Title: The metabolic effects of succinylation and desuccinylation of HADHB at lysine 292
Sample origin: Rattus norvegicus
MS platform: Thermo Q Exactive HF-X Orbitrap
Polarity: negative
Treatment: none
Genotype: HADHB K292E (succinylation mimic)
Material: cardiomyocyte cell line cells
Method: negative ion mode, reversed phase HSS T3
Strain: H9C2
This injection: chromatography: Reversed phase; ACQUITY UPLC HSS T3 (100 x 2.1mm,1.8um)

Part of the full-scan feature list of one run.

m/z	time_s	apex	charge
271.2280	394	7.3e5	-
433.2841	395	2.4e6	-
764.5283	395	2.2e6	-
570.3216	395	2.0e6	-
438.2628	395	1.5e6	-
207.1375	395	1.3e6	-
466.2942	395	1.0e6	-
308.0987	395	9.8e5	-
409.2713	395	9.6e5	-
299.2220	395	9.5e5	-
357.2287	395	8.1e5	-
379.3167	395	7.8e5	-
476.2793	396	5.8e6	1
241.1803	396	5.0e6	-
183.1382	396	4.0e6	-
454.3230	396	3.4e6	-
540.3281	396	3.4e6	-
775.5398	396	1.9e6	-
767.5428	396	1.8e6	-
346.2264	396	1.7e6	-
474.2838	396	1.7e6	-
132.8992	396	1.6e6	-
98.8262	396	1.4e6	-
257.2111	396	1.3e6	-
133.0129	396	1.2e6	-
307.1214	396	1.0e6	-
295.2635	396	9.0e5	-
237.1489	396	7.9e5	-
325.2368	396	7.6e5	-
283.1368	396	7.0e5	-
103.0025	396	6.6e5	-
223.1329	397	2.0e6	-
211.0793	397	1.6e6	-
617.2721	397	1.1e6	-
125.0683	397	8.3e5	-
286.2098	397	8.2e5	-
286.1839	397	5.3e6	-
275.1643	397	3.2e6	-
771.5111	397	1.1e6	-
269.1211	397	1.0e6	-
475.3159	398	3.2e6	-
938.6313	398	3.0e6	-
626.3436	398	1.9e6	-
97.1872	398	1.8e6	-
137.8908	398	1.4e6	-
109.0872	399	5.4e6	-
937.6152	399	4.2e6	-
433.3169	399	3.7e6	-
437.2697	399	3.7e6	1
109.3335	399	3.4e6	-
528.3087	399	2.8e6	-
109.3384	399	2.6e6	-
97.0755	399	2.1e6	-
174.0143	399	2.0e6	-
979.6614	399	2.0e6	-
469.2933	399	1.8e6	-
377.2002	399	1.3e6	-
578.3442	400	5.5e6	1
549.3665	400	4.8e6	-
434.3229	400	2.0e6	-
534.3103	400	1.5e6	-
509.3522	400	1.5e6	-
521.3517	400	1.3e6	-
578.2997	400	1.0e6	-
109.5852	400	7.3e5	-
349.0548	400	6.2e6	1
432.3120	400	6.0e6	-
92.0204	400	2.7e6	-
233.1173	400	1.4e6	-
78.2686	400	1.2e6	-
263.1303	400	8.7e5	-
94.9794	401	3.9e6	-
135.8938	401	3.6e6	-
222.0761	401	2.6e6	-
78.2709	401	1.1e6	-
257.1756	402	3.7e6	-
229.1438	402	1.4e6	-
518.3425	402	1.1e6	-
327.2161	402	8.2e5	-
225.1487	402	7.5e5	-
434.2668	402	7.0e5	-
125.0235	402	5.7e5	-
422.2659	403	1.9e6	-
229.1805	403	1.7e6	-
371.2431	403	1.6e6	-
820.5975	403	1.1e6	-
223.1329	403	7.4e5	-
326.1095	403	7.2e5	-
277.1445	403	5.1e6	1
237.1486	403	1.2e6	-
701.5280	403	8.6e5	-
269.2476	403	7.8e5	-
287.2212	403	7.6e5	-
129.0373	403	6.9e5	-
550.3685	403	6.6e5	-
628.3595	404	2.0e6	-
845.6078	404	1.5e6	1
566.3428	404	1.5e6	-
362.2364	404	1.0e6	-
737.5356	404	9.1e5	-
582.3744	404	8.9e5	-
310.2826	404	6.3e5	-
434.0661	404	5.5e5	-
223.0971	405	3.8e6	-
600.3180	405	1.4e6	-
211.1701	405	1.3e6	-
113.0232	405	9.4e5	-
243.0090	405	9.1e5	-
139.0753	405	8.4e5	-
740.5228	405	7.3e5	-
236.0921	405	7.0e5	-
269.1756	405	6.7e5	-
115.0754	405	6.4e5	-
155.0009	405	5.6e5	-
461.3688	406	4.9e6	1
299.2218	406	3.5e6	1
764.5414	406	1.9e6	1
263.1648	406	1.5e6	-
447.0628	406	1.2e6	-
249.1491	406	1.2e6	-
309.2057	406	1.0e6	-
509.2843	406	1.0e6	-
297.2058	406	8.4e5	-
788.5356	406	8.3e5	-
156.9898	406	7.5e5	-
247.2182	406	7.1e5	-
281.1215	406	6.7e5	-
329.2680	406	6.4e5	-
306.0764	406	6.1e5	-
281.1062	406	5.9e5	-
353.2326	406	5.8e5	-
417.3772	406	5.6e5	-
101.0596	406	5.3e5	-
582.5182	406	3.2e6	-
510.4956	406	2.7e6	-
343.1673	406	2.5e6	-
494.2524	406	2.3e6	-
509.4872	406	2.3e6	-
511.5002	406	2.0e6	-
791.5629	406	1.8e6	-
767.5472	406	1.5e6	-
267.1589	406	9.6e5	-
345.1637	406	8.9e5	-
561.4914	406	8.5e5	-
103.0389	406	7.0e5	-
356.2621	406	6.1e5	-
197.0198	406	5.2e5	-
502.2940	407	4.9e6	1
388.1537	407	3.9e6	1
269.1208	407	1.3e6	-
560.4860	407	1.2e6	-
252.0815	407	1.2e6	-
559.4828	407	9.4e5	-
136.8616	407	8.7e5	-
297.2788	407	8.6e5	-
843.5922	407	6.8e5	-
323.1863	407	6.7e5	-
245.1758	407	5.7e5	-
130.0496	407	5.2e5	-
112.9980	407	5.0e5	-
239.0692	408	3.0e6	-
383.2061	408	1.7e6	-
209.1540	408	1.4e6	-
449.0448	408	1.4e6	1
353.1084	408	1.1e6	-
333.1542	408	1.0e6	-
687.5383	408	9.8e5	-
604.3569	408	9.2e5	-
300.0262	408	7.9e5	-
433.0320	408	6.5e5	-
435.2519	408	5.9e5	-
568.2654	408	2.2e6	1
273.1347	408	2.0e6	-
134.8641	408	2.0e6	-
267.1953	408	1.6e6	-
337.1319	408	1.2e6	-
525.2973	408	9.1e5	-
257.0806	408	5.6e5	-
335.2954	409	1.6e6	-
97.0395	409	1.1e6	-
117.0546	409	7.1e5	-
727.5429	409	6.7e5	-
104.0342	409	4.8e5	-
215.1644	410	5.7e6	-
197.1538	410	4.1e6	-
389.2065	410	3.8e6	-
530.3017	410	2.1e6	-
225.0072	410	1.4e6	-
312.2248	410	9.1e5	-
225.0606	410	9.1e5	-
185.1174	410	6.3e5	-
451.0316	411	4.3e6	1
431.0307	411	2.9e6	1
301.0155	411	2.4e6	-
541.0831	411	2.3e6	-
791.5512	411	1.2e6	-
205.1589	411	1.1e6	-
341.2696	411	8.0e5	-
766.5422	412	2.7e6	-
544.2653	412	2.2e6	-
499.0705	412	1.9e6	1
225.0254	412	1.6e6	-
542.0843	412	1.4e6	-
767.5351	412	1.2e6	-
445.0834	412	1.2e6	-
220.1698	412	1.1e6	-
421.3685	412	7.2e5	-
227.2008	412	6.1e5	-
91.0206	412	3.7e6	-
241.0375	412	3.5e6	-
224.0275	412	3.3e6	-
371.0643	412	2.9e6	-
247.1869	412	2.8e6	-
316.9351	412	1.2e6	-
455.2438	412	1.1e6	-
167.0194	412	9.5e5	-
251.1291	412	6.8e5	-
307.1897	413	4.6e6	-
301.1108	413	1.8e6	-
240.0594	413	1.6e6	-
372.0651	413	1.3e6	-
250.1439	413	9.9e5	-
230.9856	413	9.1e5	-
95.0240	413	7.6e5	-
113.0344	413	7.4e5	-
84.9895	413	5.6e5	-
107.0349	414	5.6e6	-
83.0238	414	5.3e6	-
145.0501	414	5.2e6	-
259.1908	414	2.9e6	-
131.0347	414	2.9e6	-
109.0396	414	2.7e6	-
157.0508	414	1.7e6	-
173.0814	414	8.1e5	-
85.0031	414	7.7e5	-
294.9804	414	6.1e5	-
247.1705	414	4.0e6	-
303.2174	414	2.5e6	-
98.0237	414	2.1e6	-
294.2151	414	1.9e6	-
510.9975	414	1.2e6	-
365.2665	414	8.9e5	-
379.3137	415	2.9e6	-
347.2423	415	2.1e6	-
262.1798	415	1.7e6	-
506.3237	415	1.3e6	-
285.2430	416	5.5e6	1
343.2848	416	2.2e6	-
357.0121	416	2.1e6	-
380.3191	416	2.0e6	-
211.1696	416	1.6e6	-
393.3360	416	1.3e6	-
249.1490	416	1.2e6	-
377.0395	416	1.0e6	-
505.0483	416	8.4e5	-
433.0639	417	5.4e6	1
279.0900	417	4.3e6	-
345.2429	417	8.3e5	-
241.0551	417	8.0e5	-
509.0191	417	7.7e5	-
409.0222	417	2.9e6	-
411.0183	417	1.8e6	-
554.5166	418	5.6e6	-
567.5323	418	5.3e6	-
319.2414	418	5.2e6	-
528.3089	418	5.1e6	1
325.2384	418	2.8e6	-
251.0935	418	2.3e6	-
409.2723	418	2.2e6	-
280.9830	418	2.1e6	-
257.2112	418	2.0e6	-
180.9887	418	2.0e6	-
383.1892	418	2.0e6	-
444.1826	418	1.6e6	-
223.1694	418	1.5e6	-
136.9632	418	1.4e6	-
291.1619	418	1.2e6	-
188.9507	418	1.1e6	-
536.2580	418	1.1e6	-
475.2879	418	1.1e6	-
85.0113	418	1.1e6	-
138.8889	418	1.0e6	-
435.2873	418	9.7e5	-
109.0830	418	8.3e5	-
325.3103	418	7.7e5	-
771.5126	419	5.7e6	-
277.1447	419	4.3e6	-
284.2219	419	4.1e6	1
152.0009	419	3.8e6	-
195.0440	419	3.8e6	-
726.5437	419	3.5e6	1
736.5287	419	3.5e6	-
720.4951	419	3.4e6	1
524.2999	419	3.0e6	-
790.5383	419	2.9e6	-
797.5261	419	2.7e6	1
767.5484	419	2.6e6	1
343.2070	419	2.6e6	-
760.5183	419	2.5e6	-
821.5323	419	2.4e6	1
335.2167	419	2.3e6	-
472.3114	419	2.2e6	-
509.2841	419	2.1e6	-
477.2126	419	1.9e6	-
314.2513	419	1.9e6	-
351.1824	419	1.9e6	-
321.2395	419	1.8e6	-
698.5157	419	1.8e6	1
527.0269	419	1.8e6	1
133.0129	419	1.8e6	-
356.2613	419	1.8e6	-
764.5193	419	1.7e6	-
447.1571	419	1.7e6	-
229.1804	419	1.7e6	-
102.0186	419	1.7e6	-
817.5023	419	1.6e6	-
112.9982	419	1.6e6	-
361.2016	419	1.5e6	-
341.2696	419	1.5e6	-
237.0902	419	1.5e6	-
469.2926	419	1.5e6	-
343.2271	419	1.4e6	-
353.2687	419	1.4e6	-
818.5824	419	1.3e6	-
367.3578	419	1.3e6	-
455.2396	419	1.3e6	-
350.2159	419	1.3e6	-
126.9037	419	1.2e6	-
109.0697	419	1.2e6	-
173.0451	419	1.1e6	-
283.1100	419	1.0e6	-
271.2112	419	9.8e5	-
109.0735	419	9.5e5	-
329.2134	419	9.5e5	-
333.2390	419	9.4e5	-
339.2532	419	9.4e5	-
310.2823	419	9.3e5	-
337.2748	419	8.7e5	-
190.9476	419	8.6e5	-
834.5386	419	8.1e5	-
353.1787	419	7.9e5	-
379.2146	419	7.7e5	-
157.0131	419	6.2e5	-
300.1992	420	6.2e6	1
745.5018	420	6.1e6	-
819.5155	420	5.6e6	1
333.2197	420	5.4e6	-
742.5401	420	4.6e6	1
99.9247	420	4.3e6	-
463.2827	420	4.3e6	1
511.3021	420	4.0e6	-
716.5259	420	3.6e6	1
433.1911	420	3.3e6	-
793.5001	420	3.0e6	1
112.9361	420	3.0e6	-
299.2218	420	2.9e6	-
166.0168	420	2.7e6	-
719.4891	420	2.5e6	-
759.5174	420	2.5e6	-
457.2934	420	2.2e6	-
792.5569	420	2.1e6	-
96.9589	420	2.0e6	-
769.5015	420	1.9e6	-
413.2677	420	1.9e6	-
360.2198	420	1.7e6	-
796.5234	420	1.6e6	-
390.2679	420	1.5e6	-
444.3132	420	1.5e6	-
734.5131	420	1.5e6	-
744.5521	420	1.4e6	-
413.2218	420	1.4e6	-
369.1956	420	1.4e6	-
570.4675	420	1.3e6	-
743.4845	420	1.3e6	-
418.2987	420	1.1e6	-
333.1186	420	1.1e6	-
79.9563	420	1.1e6	-
336.1307	420	1.1e6	-
83.1697	420	1.0e6	-
740.5227	420	1.0e6	-
432.3084	420	9.3e5	-
287.2220	420	8.5e5	-
80.9637	420	6.8e5	-
137.9856	420	6.8e5	-
263.1302	420	5.4e5	-
163.0616	420	5.3e6	-
121.0506	420	4.9e6	-
555.2723	420	4.4e6	1
700.5229	420	4.2e6	1
481.2554	420	4.1e6	1
766.5339	420	4.0e6	-
174.0144	420	3.7e6	-
331.2047	420	3.7e6	1
329.2685	420	3.1e6	-
432.2781	420	2.8e6	1
334.2036	420	2.3e6	-
795.5103	420	2.2e6	-
407.2571	420	2.1e6	-
466.2954	420	2.0e6	1
148.0507	420	1.8e6	-
